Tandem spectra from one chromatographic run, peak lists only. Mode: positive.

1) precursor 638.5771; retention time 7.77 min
 mass/charge    abundance
    337.2715         0.04
    338.2755         0.08
    339.2825         0.12
    340.2883         0.11
    341.2930         0.08
    603.5200         1.00
    621.3098         0.06
    621.5283         0.11

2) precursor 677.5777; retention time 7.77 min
 mass/charge    abundance
     59.0642         0.30
    579.5223         0.09
    579.5452         0.03
    617.1951         0.24
    677.5731         1.00

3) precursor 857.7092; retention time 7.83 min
 mass/charge    abundance
    184.0730         0.15
    799.6572         1.00

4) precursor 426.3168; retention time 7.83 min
 mass/charge    abundance
     71.0871         0.01
    118.9209         0.02
    162.9457         0.14
    184.0765         0.01
    222.0166         0.03
    222.0260         0.01
    264.2671         0.14
    409.3498         0.02
    417.3109         0.21
    426.3168         1.00

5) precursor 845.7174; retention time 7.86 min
 mass/charge    abundance
    184.0725         0.16
    787.5872         0.03
    787.6644         1.00
    845.7142         0.25

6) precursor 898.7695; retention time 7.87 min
 mass/charge    abundance
     86.0974         0.02
    184.0714         0.02
    198.0887         0.01
    813.6794         0.02
    827.7020         0.03
    838.6179         0.01
    840.6448         0.13
    898.7645         1.00

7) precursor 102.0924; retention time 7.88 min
 mass/charge    abundance
     60.0475         1.00
     60.0836         0.16
    102.0921         0.76

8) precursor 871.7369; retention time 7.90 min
 mass/charge    abundance
    184.0724         0.13
    813.6783         1.00
    871.7272         0.22

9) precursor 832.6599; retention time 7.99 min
 mass/charge    abundance
    184.0730         0.16
    361.2693         0.09
    472.3494         0.07
    627.5309         0.04
    630.6166         0.09
    649.5189         0.22
    691.6090         0.04
    773.5010         0.21
    774.6342         1.00
    803.1078         0.06
    814.6232         0.05
    814.6906         0.05
    828.6859         0.08
    829.9907         0.06

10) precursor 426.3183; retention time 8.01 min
 mass/charge    abundance
     79.0548         0.01
     81.0741         0.01
    162.9458         0.20
    222.0166         0.17
    262.2531         0.21
    264.2710         0.10
    307.2339         0.03
    409.3567         0.05
    417.3194         0.27
    426.3164         1.00

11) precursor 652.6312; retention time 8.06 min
 mass/charge    abundance
     59.0622         0.11
    264.2740         0.02
    337.2649         0.04
    337.2814         0.04
    355.2816         0.04
    355.3179         0.11
    547.4769         0.05
    576.5645         0.05
    594.5787         0.02
    617.5561         0.17
    634.6237         0.02
    635.5706         0.04
    643.5238         0.03
    652.6279         1.00

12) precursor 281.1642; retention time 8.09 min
 mass/charge    abundance
    121.0290         0.04
    122.0308         0.05
    149.0225         0.53
    150.0262         0.77
    151.0284         1.00
    205.0823         0.04
    206.0882         0.07
    207.0900         0.15
    281.1627         0.19

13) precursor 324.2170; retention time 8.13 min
 mass/charge    abundance
    149.0233         0.55
    181.0717         0.04
    205.0848         0.38
    279.0964         0.12
    279.1607         0.35
    281.2079         0.03
    289.2106         0.04
    324.2139         1.00

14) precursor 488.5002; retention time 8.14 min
 mass/charge    abundance
     89.0620         0.17
    107.0707         0.34
    289.2862         0.13
    471.3310         0.12
    471.4827         0.16
    488.4978         1.00

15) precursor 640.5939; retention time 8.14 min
 mass/charge    abundance
    338.2765         0.03
    339.2888         0.11
    340.2924         0.19
    341.2963         0.13
    342.3100         0.05
    604.5350         0.03
    605.5388         1.00
    623.5469         0.07

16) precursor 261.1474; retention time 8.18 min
 mass/charge    abundance
     98.9717         1.00
     98.9787         0.64
     99.9739         0.09
    140.0052         0.56
    158.9971         0.18
    159.0233         0.24
    159.0358         0.60
    160.0358         0.24
    201.0655         0.40

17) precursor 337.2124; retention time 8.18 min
 mass/charge    abundance
     59.0629         1.00
    337.2103         0.56

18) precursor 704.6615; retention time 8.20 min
 mass/charge    abundance
     59.0635         0.08
    124.9970         0.01
    184.0714         0.11
    185.0823         0.01
    264.2634         0.01
    628.5942         0.02
    628.6102         0.01
    704.6683         1.00

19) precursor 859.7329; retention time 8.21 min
 mass/charge    abundance
    184.0728         0.14
    801.6812         1.00
    859.7263         0.34

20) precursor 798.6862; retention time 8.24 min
 mass/charge    abundance
    149.0226         0.12
    167.0345         0.05
    184.0727         0.39
    250.2539         0.06
    264.2662         0.13
    279.1586         0.05
    391.2818         0.66
    600.5999         0.12
    618.6171         0.43
    636.6130         0.04
    739.4426         0.04
    739.4857         0.08
    780.5688         0.04
    780.6653         1.00

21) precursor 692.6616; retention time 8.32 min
 mass/charge    abundance
     59.0629         0.06
    301.1400         0.26
    302.1426         0.17
    413.2640         0.57
    414.2689         0.78
    692.6597         1.00

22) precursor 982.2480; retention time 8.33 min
 mass/charge    abundance
    281.0474         0.02
    282.2794         0.02
    308.2815         0.02
    341.0117         0.02
    355.0709         0.10
    371.0793         0.02
    371.0992         0.16
    429.0780         0.05
    445.1129         0.11
    503.1033         0.02
    922.6492         0.04
    964.7695         0.05
    979.1322         0.07
    982.2514         1.00

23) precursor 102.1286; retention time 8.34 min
 mass/charge    abundance
     58.0686         0.03
     60.0472         1.00
     60.0838         0.18
    102.1278         0.69

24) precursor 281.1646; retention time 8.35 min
 mass/charge    abundance
    121.0293         0.04
    122.0319         0.04
    149.0236         0.55
    150.0263         0.90
    151.0282         1.00
    206.0884         0.09
    207.0891         0.17
    281.1631         0.27

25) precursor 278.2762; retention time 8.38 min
 mass/charge    abundance
     98.9740         0.17
    121.0307         0.09
    149.0226         1.00
    158.0124         0.42
    205.0857         0.26
    218.0656         0.05
    243.0996         0.04
    261.2432         0.03

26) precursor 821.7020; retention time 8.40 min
 mass/charge    abundance
    184.0723         0.01
    608.6521         0.01
    632.6284         0.01
    638.5731         0.01
    638.6371         0.04
    744.6063         0.01
    762.5398         0.01
    762.5637         0.01
    762.6283         0.15
    763.5749         0.02
    763.6105         0.03
    805.5605         0.01
    819.0913         0.01
    821.7005         1.00

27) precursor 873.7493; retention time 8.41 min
 mass/charge    abundance
    184.0727         0.12
    815.6952         1.00
    873.7475         0.20

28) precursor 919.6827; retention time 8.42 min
 mass/charge    abundance
    654.6165         0.03
    778.6049         0.14
    837.6748         0.84
    919.6783         1.00

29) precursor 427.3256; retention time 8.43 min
 mass/charge    abundance
    105.0313         0.05
    136.9251         0.03
    162.9459         0.13
    185.1179         0.13
    222.0170         0.03
    262.9947         0.02
    264.2663         0.16
    297.2433         0.05
    341.1243         0.05
    376.3883         0.03
    406.3350         0.02
    412.3244         0.02
    418.3157         0.23
    427.3254         1.00

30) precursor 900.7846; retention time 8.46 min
 mass/charge    abundance
     86.0979         0.03
    184.0728         0.06
    604.5947         0.02
    622.6039         0.02
    695.6232         0.03
    717.6135         0.08
    813.6706         0.02
    815.7001         0.04
    829.7013         0.04
    837.6693         0.04
    840.6939         0.03
    841.6015         0.51
    842.6838         0.15
    900.7828         1.00

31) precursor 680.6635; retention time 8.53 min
 mass/charge    abundance
     59.0630         0.12
    383.3140         0.06
    407.3139         0.09
    439.2037         0.01
    495.2632         0.06
    551.3248         0.07
    575.5005         0.09
    604.6024         0.03
    607.3880         0.10
    663.4490         0.37
    680.6622         1.00

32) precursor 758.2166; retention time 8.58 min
 mass/charge    abundance
    147.0665         0.01
    184.0721         0.07
    207.0298         0.01
    221.0827         0.03
    281.0501         0.12
    295.1006         0.01
    326.9685         0.01
    341.0173         0.05
    355.0690         0.04
    415.0362         0.03
    429.0870         0.07
    503.1046         0.10
    741.2076         0.01
    758.2184         1.00

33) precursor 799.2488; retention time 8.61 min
 mass/charge    abundance
     59.0635         0.06
     59.0685         0.05
    149.0244         0.09
    167.0299         0.07
    184.0711         0.25
    279.1613         0.04
    391.2827         0.33
    392.2802         0.07
    759.5767         0.06
    782.5620         0.08
    799.2471         1.00

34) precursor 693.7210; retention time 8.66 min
 mass/charge    abundance
     88.1145         0.20
    301.1391         0.21
    302.1463         0.32
    303.1518         0.13
    337.2766         0.12
    340.2851         0.12
    396.3502         0.15
    413.2646         0.58
    414.2644         1.00
    415.2644         0.67
    630.6256         0.24
    658.5850         0.85
    675.6576         0.11
    676.5921         0.27

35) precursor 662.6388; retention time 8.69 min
 mass/charge    abundance
    264.2672         0.12
    278.2846         0.16
    626.6158         0.06
    644.6281         1.00
    662.6370         0.40

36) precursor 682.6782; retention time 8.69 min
 mass/charge    abundance
     59.0617         0.08
    264.2670         0.03
    265.2770         0.03
    496.2970         0.02
    497.2682         0.06
    553.3322         0.05
    601.6052         0.03
    609.3871         0.06
    619.6085         0.05
    619.6251         0.04
    637.6144         0.02
    647.5702         0.04
    665.4534         0.31
    682.6815         1.00

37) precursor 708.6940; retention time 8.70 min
 mass/charge    abundance
     59.0631         0.08
     88.1150         0.01
    386.3482         0.02
    387.3489         0.01
    430.2534         0.03
    495.2672         0.02
    551.3232         0.02
    607.3856         0.06
    632.6122         0.01
    663.4511         0.05
    663.4752         0.01
    673.5759         0.01
    691.6003         0.01
    708.6896         1.00

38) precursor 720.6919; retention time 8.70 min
 mass/charge    abundance
     59.0636         0.06
    184.0732         0.03
    579.5318         0.28
    579.5908         0.01
    601.5925         0.01
    618.6344         0.01
    619.6153         0.04
    644.6373         0.01
    685.6632         0.02
    703.4868         0.01
    703.5753         0.02
    718.3597         0.02
    720.6920         1.00

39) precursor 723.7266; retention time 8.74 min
 mass/charge    abundance
     88.1133         0.19
    250.2470         0.01
    264.2628         0.01
    369.3494         0.01
    370.3543         0.01
    551.3178         0.01
    607.3751         0.01
    607.3972         0.01
    618.6176         0.11
    636.6268         0.05
    663.4525         0.09
    664.4749         0.01
    706.5125         0.02
    723.7272         1.00

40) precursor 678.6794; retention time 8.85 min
 mass/charge    abundance
     59.0626         0.09
    339.2955         0.04
    379.3080         0.02
    563.5376         0.02
    580.5392         0.01
    643.5726         0.06
    660.6354         0.02
    660.6620         0.11
    661.4213         0.01
    661.4545         0.04
    661.4865         0.01
    661.6148         0.05
    661.6913         0.05
    678.6799         1.00

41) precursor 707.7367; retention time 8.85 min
 mass/charge    abundance
     88.1117         0.14
    184.0662         0.02
    369.3506         0.02
    410.3690         0.02
    429.2196         0.05
    429.2405         0.10
    429.2634         0.03
    434.3370         0.02
    522.4731         0.03
    524.4882         0.04
    620.6276         0.15
    630.5384         0.02
    690.6117         0.03
    707.7308         1.00

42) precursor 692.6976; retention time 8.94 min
 mass/charge    abundance
     59.0624         0.04
    264.2687         0.04
    301.1397         0.29
    302.1428         0.18
    339.2854         0.05
    413.2636         0.64
    414.2663         1.00
    632.6306         0.03
    657.5822         0.07
    674.6354         0.07
    675.5895         0.03
    692.7012         0.48

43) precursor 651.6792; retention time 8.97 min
 mass/charge    abundance
    264.2684         0.26
    265.2717         0.20
    282.2788         0.04
    283.2811         0.04
    603.6232         0.03
    615.6240         0.14
    633.6345         1.00

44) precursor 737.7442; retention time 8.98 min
 mass/charge    abundance
     88.1131         0.21
    264.2664         0.01
    282.2827         0.01
    614.6346         0.01
    632.6287         0.15
    650.6386         0.07
    684.5521         0.01
    702.5706         0.02
    702.5914         0.01
    720.4928         0.01
    720.5281         0.01
    735.3915         0.01
    737.7462         1.00

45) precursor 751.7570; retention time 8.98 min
 mass/charge    abundance
     88.1133         0.14
    102.1283         0.20
    264.2643         0.03
    632.6188         0.05
    632.6437         0.07
    634.6487         0.04
    650.6371         0.05
    652.6651         0.03
    710.3848         0.79
    711.3633         0.03
    711.3899         0.05
    751.7618         1.00

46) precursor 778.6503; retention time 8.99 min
 mass/charge    abundance
    221.0462         0.15
    237.0435         0.06
    467.4124         0.11
    473.3268         0.18
    491.3394         0.06
    547.4795         0.12
    549.4832         0.32
    575.5030         1.00
    577.5064         0.12
    577.5322         0.08
    725.6119         0.12
    743.6148         0.85
    760.6799         0.09
    761.6395         0.22

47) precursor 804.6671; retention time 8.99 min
 mass/charge    abundance
    184.0722         0.09
    413.2649         0.22
    414.2714         0.18
    493.4215         0.02
    519.4389         0.01
    545.4464         0.02
    547.4758         0.03
    573.4862         0.16
    575.5006         0.03
    601.5165         0.13
    621.4839         0.05
    744.6317         0.01
    745.4679         0.05
    804.6780         1.00

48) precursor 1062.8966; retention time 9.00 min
 mass/charge    abundance
    301.1494         0.04
    413.2646         0.11
    672.6189         1.00
   1062.8992         0.67

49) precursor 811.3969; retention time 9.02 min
 mass/charge    abundance
     59.0628         0.05
    184.0728         0.13
    185.0777         0.01
    709.3773         0.31
    752.5799         0.01
    811.4017         1.00

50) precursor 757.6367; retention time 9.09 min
 mass/charge    abundance
     59.0629         0.02
    184.0728         0.09
    185.0795         0.01
    367.2444         0.03
    550.4855         0.01
    674.6425         0.02
    675.6461         0.19
    698.4645         0.01
    739.6645         0.01
    740.5582         0.01
    755.2314         0.01
    757.6342         1.00

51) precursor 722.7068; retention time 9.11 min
 mass/charge    abundance
     59.0636         0.07
    369.3526         0.05
    398.2803         0.01
    449.3648         0.03
    521.4418         0.01
    521.4677         0.01
    575.5004         0.02
    646.6354         0.01
    646.6689         0.01
    704.6752         0.01
    705.4666         0.02
    705.5001         0.02
    705.6084         0.01
    722.7078         1.00

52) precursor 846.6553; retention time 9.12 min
 mass/charge    abundance
    161.1311         0.04
    184.0726         0.01
    337.2741         0.02
    339.2866         0.01
    499.3801         0.02
    525.3925         0.14
    527.4079         0.10
    547.3749         0.02
    549.3908         0.03
    623.5012         0.17
    759.5666         0.01
    788.6122         0.01
    829.6243         0.04
    846.6585         1.00

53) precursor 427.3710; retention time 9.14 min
 mass/charge    abundance
    105.0271         0.26
    137.0599         0.12
    149.0233         0.17
    185.1167         1.00
    203.1255         0.11
    262.9745         0.13
    315.2639         0.36
    336.8620         0.09
    341.1293         0.15
    341.1477         0.12
    383.1895         0.43
    386.1784         0.13
    410.4088         0.10
    427.3692         0.93

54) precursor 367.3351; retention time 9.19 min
 mass/charge    abundance
     88.1129         1.00
     89.1160         0.35
    322.3080         0.05
    367.3379         0.21

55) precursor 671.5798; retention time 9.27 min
 mass/charge    abundance
    147.1178         0.03
    175.1495         0.04
    193.1889         0.02
    285.2319         0.04
    303.2342         0.05
    367.3376         0.04
    369.3501         0.68
    370.3301         0.03
    383.3061         0.04
    393.2892         0.06
    398.3701         0.06
    636.5937         0.19
    636.6339         0.03
    671.5781         1.00

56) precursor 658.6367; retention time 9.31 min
 mass/charge    abundance
    360.3509         0.13
    640.6269         1.00
    658.6414         0.27

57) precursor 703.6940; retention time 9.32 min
 mass/charge    abundance
    184.0733         0.23
    616.5526         0.01
    626.4927         0.01
    640.6085         0.02
    685.5541         0.02
    701.3218         0.02
    703.6924         1.00

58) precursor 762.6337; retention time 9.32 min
 mass/charge    abundance
    184.0724         0.24
    463.3754         0.20
    465.3912         0.44
    489.3922         0.16
    491.4080         0.22
    538.4866         0.10
    539.4893         0.14
    547.4696         0.17
    573.4855         0.14
    575.5033         0.15
    579.5205         0.11
    601.5131         0.22
    680.6151         1.00
    745.6299         0.10

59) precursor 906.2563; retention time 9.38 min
 mass/charge    abundance
    184.0724         0.01
    221.0824         0.03
    281.0500         0.03
    295.1020         0.01
    341.0175         0.03
    355.0685         0.09
    369.1201         0.01
    415.0345         0.01
    429.0862         0.16
    503.1047         0.01
    889.2332         0.01
    906.2565         1.00

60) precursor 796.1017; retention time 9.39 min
 mass/charge    abundance
    184.0724         0.20
    510.4648         0.08
    522.4406         0.13
    536.4691         0.13
    538.4765         0.12
    563.5116         0.09
    564.5107         0.23
    577.5021         0.07
    577.5294         0.18
    578.5182         1.00
    592.5348         0.07
    736.5716         0.39
    778.6932         0.30
    796.1096         0.39

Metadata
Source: Homo sapiens
Clinical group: fatty liver disease (NAFLD)
Treatment: subcutaneous leptin
Material: serum
Time: 12 months
Method: positive mode QTOF
Title: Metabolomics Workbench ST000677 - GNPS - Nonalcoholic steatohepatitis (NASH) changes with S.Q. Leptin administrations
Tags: Metabolomics Workbench, ST000677, MS analysis
Accession: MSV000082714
